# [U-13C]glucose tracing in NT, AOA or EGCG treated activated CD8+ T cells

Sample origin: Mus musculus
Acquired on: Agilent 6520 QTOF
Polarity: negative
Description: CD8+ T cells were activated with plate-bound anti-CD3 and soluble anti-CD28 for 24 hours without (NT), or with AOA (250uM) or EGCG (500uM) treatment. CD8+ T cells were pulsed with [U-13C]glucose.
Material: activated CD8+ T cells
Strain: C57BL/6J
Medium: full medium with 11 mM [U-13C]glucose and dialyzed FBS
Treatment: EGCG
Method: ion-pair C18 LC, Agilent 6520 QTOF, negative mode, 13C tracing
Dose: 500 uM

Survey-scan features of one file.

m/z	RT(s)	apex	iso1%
635.141	396	1.2e4	42
404.052	396	5.0e3	26
427.037	396	4.7e3	-
641.160	397	6.9e3	65
382.075	397	6.6e3	28
430.047	397	6.0e3	41
428.041	397	1.5e4	34
384.080	397	4.6e3	39
426.035	397	2.1e4	-
545.993	398	4.7e3	29
118.051	399	1.9e4	-
216.028	399	6.2e3	-
238.010	399	7.2e3	-
186.038	399	5.0e3	13
456.845	400	4.9e3	-
248.967	400	4.7e3	-
164.956	400	1.4e4	-
336.887	400	7.8e3	-
198.917	401	5.4e3	-
955.972	401	7.7e3	-
96.969	401	8.2e4	-
194.946	402	1.9e4	-
216.928	402	1.6e4	-
78.959	402	1.6e4	-
176.935	402	1.1e4	-
314.905	402	9.5e3	-
434.864	402	5.0e3	-
193.026	404	7.0e3	-
191.019	404	5.8e3	-
251.989	404	1.5e4	27
371.947	404	4.6e3	25
254.998	405	5.6e3	-
288.053	405	1.0e4	-
115.004	405	7.7e3	-
132.030	405	5.0e5	-
134.037	405	2.6e5	-
135.040	405	1.8e5	-
133.033	405	1.2e5	-
289.056	405	2.2e4	-
290.060	405	2.0e4	-
291.063	405	1.4e4	-
292.067	405	9.8e3	-
232.013	405	6.1e3	-
293.069	405	5.8e3	-
136.043	406	7.1e4	3
287.049	406	2.1e4	-
230.007	406	1.0e4	-
88.040	406	1.0e4	-
253.995	406	8.3e3	-
113.989	408	4.6e3	-
68.996	409	4.4e4	-
955.971	409	7.4e3	-
78.959	410	1.1e4	-
164.956	410	8.6e3	-
216.928	410	8.1e3	-
96.969	410	5.8e4	-
112.986	410	1.8e5	-
306.076	412	2.4e4	20
308.082	412	1.7e4	34
189.051	412	1.6e4	15
213.048	412	7.7e3	10
191.055	412	6.9e3	-
310.088	412	6.7e3	-
203.020	412	5.3e3	-
174.016	412	6.6e3	-
384.979	412	4.6e3	-
265.020	413	2.5e4	8
145.062	413	7.6e5	6
243.039	413	6.7e4	6
313.113	413	5.9e4	12
127.051	413	2.5e4	-
433.070	413	8.7e3	20
251.063	413	1.5e4	-
481.164	413	9.2e3	21
128.039	413	6.4e3	-
1033.988	414	1.4e4	-
405.142	414	1.8e4	17
357.048	414	1.3e4	10
237.092	416	8.8e5	10
1158.094	416	4.8e3	33
475.191	416	4.1e5	21
104.035	416	8.5e3	-
335.068	418	1.1e5	10
497.173	419	1.0e5	20
757.252	420	1.8e4	31
131.046	421	6.1e4	6
391.127	421	1.0e4	17
229.024	421	5.5e3	-
579.207	422	6.5e3	24
494.194	423	3.6e4	21
345.079	423	8.8e3	-
302.101	424	1.6e5	10
305.111	424	7.6e4	8
242.080	424	2.8e4	9
295.080	424	1.0e4	-
354.071	424	4.0e4	10
292.072	424	2.0e4	10
357.079	424	2.0e4	8
245.090	424	1.3e4	7
370.088	424	8.7e3	12
301.052	426	4.6e3	-
96.968	427	3.5e4	-
154.027	427	7.1e3	6
164.956	430	6.7e3	-
274.104	431	4.5e3	19
292.080	432	1.8e4	-
312.025	432	5.1e3	10
282.036	432	4.6e3	-
214.048	433	1.1e5	7
217.058	433	4.6e4	-
400.124	433	6.4e3	-
397.114	433	1.4e4	14
228.064	433	1.9e5	7
168.043	433	6.9e4	5
594.196	433	7.0e3	27
220.032	434	6.2e3	-
646.167	434	4.9e3	26
280.035	434	2.9e4	-
218.036	435	1.7e4	-
955.972	437	9.7e3	-
164.956	438	5.5e3	-
323.077	442	6.1e3	-
225.062	442	1.6e5	8
215.033	442	9.5e4	7
179.056	442	1.3e4	10
277.033	442	1.0e4	-
320.075	442	1.5e4	11
237.091	442	5.5e3	-
281.031	442	1.7e4	10
207.999	442	8.2e3	7
140.012	443	9.0e4	4
237.988	443	1.3e4	-
78.959	443	1.0e4	-
303.013	443	7.3e3	11
259.969	443	6.2e3	-
389.125	451	9.3e3	-
241.091	466	1.4e4	-
173.104	467	1.3e5	8
347.216	467	7.4e3	18
293.062	467	6.0e3	-
369.198	467	1.9e4	17
271.081	467	9.0e3	11
209.080	467	7.6e3	-
383.192	467	7.9e3	20
131.082	467	6.6e3	-
231.063	467	6.2e3	10
557.303	467	5.4e3	26
248.961	467	1.9e4	-
154.062	471	3.6e4	9
145.097	472	8.1e3	8
265.044	473	5.5e3	-
336.069	484	1.4e4	9
333.059	484	6.4e3	13
633.126	485	8.3e3	50
639.145	485	4.7e3	-
635.132	486	1.2e4	55
638.143	486	6.4e3	-
613.151	486	1.1e5	52
611.145	486	7.3e4	40
617.163	486	4.1e4	58
425.080	488	2.4e4	23
429.091	488	7.5e3	44
427.085	488	1.6e4	39
450.069	496	7.6e3	46
445.052	497	8.9e3	17
550.087	505	1.6e4	51
248.962	508	1.2e4	6
192.929	509	6.4e3	8
102.936	509	5.7e3	-
340.858	509	4.8e3	11
190.928	510	6.2e3	-
306.909	511	6.5e3	28
304.909	511	6.6e3	22
272.959	513	3.2e4	32
340.946	513	4.7e3	37
158.978	513	5.0e4	17
386.939	513	7.8e3	-
388.937	513	4.7e3	-
274.957	513	1.2e4	-
114.989	513	7.9e3	-
262.929	513	5.5e3	-
955.972	514	8.3e3	22
226.966	515	5.2e3	-
160.841	518	7.5e3	-
162.838	518	7.6e3	-
190.928	524	8.5e3	8
146.938	525	7.0e3	-
304.914	535	1.5e4	-
174.956	536	4.6e4	4
164.929	537	4.6e3	-
248.961	546	1.3e4	-
180.973	629	8.9e3	-
